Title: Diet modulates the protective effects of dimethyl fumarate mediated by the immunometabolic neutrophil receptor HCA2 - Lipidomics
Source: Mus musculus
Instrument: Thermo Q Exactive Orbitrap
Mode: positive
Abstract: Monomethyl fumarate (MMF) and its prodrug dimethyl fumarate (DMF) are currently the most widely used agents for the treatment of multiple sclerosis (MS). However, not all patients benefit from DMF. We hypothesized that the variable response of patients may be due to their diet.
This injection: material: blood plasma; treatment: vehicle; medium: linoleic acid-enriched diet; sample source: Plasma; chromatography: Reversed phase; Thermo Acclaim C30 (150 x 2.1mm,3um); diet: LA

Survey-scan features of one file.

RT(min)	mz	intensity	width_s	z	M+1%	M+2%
13.78	868.620	6.2e5	17	1	60	-
13.78	639.572	4.2e5	14	1	48	-
13.78	1635.277	3.5e5	15	1	85	-
13.78	1025.616	3.0e5	20	1	46	-
13.78	921.663	2.5e5	14	-	-	-
13.81	821.651	1.3e7	18	1	49	12
13.81	889.640	1.7e6	20	1	49	12
13.81	764.641	7.5e5	12	1	51	-
13.81	782.654	6.7e5	12	1	44	-
13.81	756.591	6.4e5	15	-	-	-
13.81	957.628	5.0e5	20	1	65	-
13.81	1504.381	4.9e5	12	-	-	-
13.81	1175.743	3.8e5	12	2	148	-
13.81	602.588	3.3e5	12	-	-	-
13.81	1162.735	2.7e5	12	2	90	-
13.81	1165.252	2.4e5	12	-	-	-
13.81	429.373	2.4e5	34	-	-	-
13.88	1492.888	8.1e6	18	1	82	37
13.88	1487.934	7.3e6	18	1	79	36
13.88	1514.868	1.3e6	14	1	92	38
13.88	768.930	1.1e6	14	2	92	-
13.88	1582.859	5.8e5	14	1	88	49
13.88	1452.895	4.8e5	14	1	98	66
13.88	964.731	4.5e5	14	1	60	-
13.88	1515.373	3.7e5	12	1	59	-
13.88	1504.880	3.7e5	12	1	38	-
13.88	1680.296	3.4e5	12	-	-	-
13.88	1654.272	2.3e5	18	1	97	61
13.88	1599.846	2.3e5	14	1	76	-
13.93	866.665	4.2e6	41	-	-	-
13.93	682.636	2.9e6	14	1	48	12
13.93	844.688	2.5e6	14	1	52	16
13.93	641.513	1.8e6	15	1	46	-
13.93	664.624	6.4e5	14	1	48	-
13.93	960.705	3.8e5	12	1	56	-
13.93	634.575	3.7e5	18	1	42	-
13.93	986.718	3.5e5	20	1	59	23
13.93	1197.798	3.1e5	11	1	61	-
13.93	934.660	2.4e5	12	-	-	-
13.98	649.518	4.1e5	14	-	-	-
13.98	1481.151	3.9e5	11	1	92	45
13.98	1455.137	3.2e5	14	1	93	57
14.02	662.573	3.7e6	14	1	46	11
14.02	776.618	2.6e6	19	1	50	-
14.02	780.592	2.2e6	14	1	51	-
14.02	829.680	1.6e6	14	1	50	-
14.02	627.536	1.4e6	14	1	35	-
14.02	805.681	1.1e6	17	1	41	-
14.02	645.546	9.5e5	14	1	33	-
14.02	683.502	9.1e5	14	1	47	-
14.02	830.607	7.8e5	14	1	45	-
14.02	1010.723	7.4e5	11	1	70	-
14.02	591.572	6.1e5	17	1	38	-
14.02	1312.068	6.0e5	8	-	-	-
14.02	802.573	5.0e5	23	-	-	-
14.02	693.544	3.9e5	16	1	48	-
14.02	339.289	3.4e5	14	-	-	-
14.02	824.556	3.0e5	11	-	-	-
14.02	1502.936	3.0e5	11	1	83	-
14.02	1519.962	2.7e5	11	1	102	-
14.06	824.653	5.6e6	19	1	51	9
14.06	874.669	2.2e6	22	1	64	-
14.06	896.651	5.2e5	22	1	68	-
14.06	768.591	3.5e5	19	1	39	-
14.11	754.576	1.9e6	16	1	59	-
14.11	656.620	1.5e6	13	1	42	11
14.11	820.620	1.2e6	20	-	-	-
14.11	818.673	9.0e5	11	1	57	-
14.11	776.562	5.1e5	11	1	39	-
14.11	638.609	4.5e5	13	1	45	-
14.11	1267.828	4.1e5	16	1	65	-
14.11	1469.155	3.2e5	13	1	97	47
14.11	798.542	3.0e5	13	1	51	-
14.16	773.655	8.7e6	23	1	46	13
14.16	798.639	6.0e6	23	1	43	9
14.16	795.637	2.2e6	20	1	47	11
14.16	506.530	6.0e5	13	1	43	-
14.16	886.631	5.2e5	15	1	58	-
14.16	794.605	3.2e5	50	-	-	-
14.16	809.678	2.7e5	18	1	61	-
14.19	824.615	1.3e7	15	1	51	-
14.19	862.630	5.9e6	15	1	57	-
14.19	892.602	3.8e6	18	1	51	14
14.19	864.647	3.3e6	18	1	52	-
14.19	804.592	2.5e6	18	1	58	-
14.19	772.622	1.5e6	42	-	-	-
14.19	930.618	1.4e6	18	1	57	21
14.19	960.590	8.8e5	20	1	46	16
14.19	825.689	7.9e5	21	1	54	19
14.19	826.572	6.4e5	24	1	67	-
14.19	909.592	5.0e5	20	1	54	18
14.19	1096.565	3.7e5	23	1	54	-
14.19	882.572	3.2e5	18	1	52	89
14.24	870.635	1.6e6	15	1	62	-
14.24	888.645	6.3e5	18	-	-	-
14.24	1028.577	5.3e5	20	1	56	-
14.24	848.555	4.1e5	12	1	50	-
14.24	998.606	3.6e5	15	1	75	34
14.24	847.668	2.5e5	15	-	-	-
14.24	1171.781	2.5e5	10	1	69	-
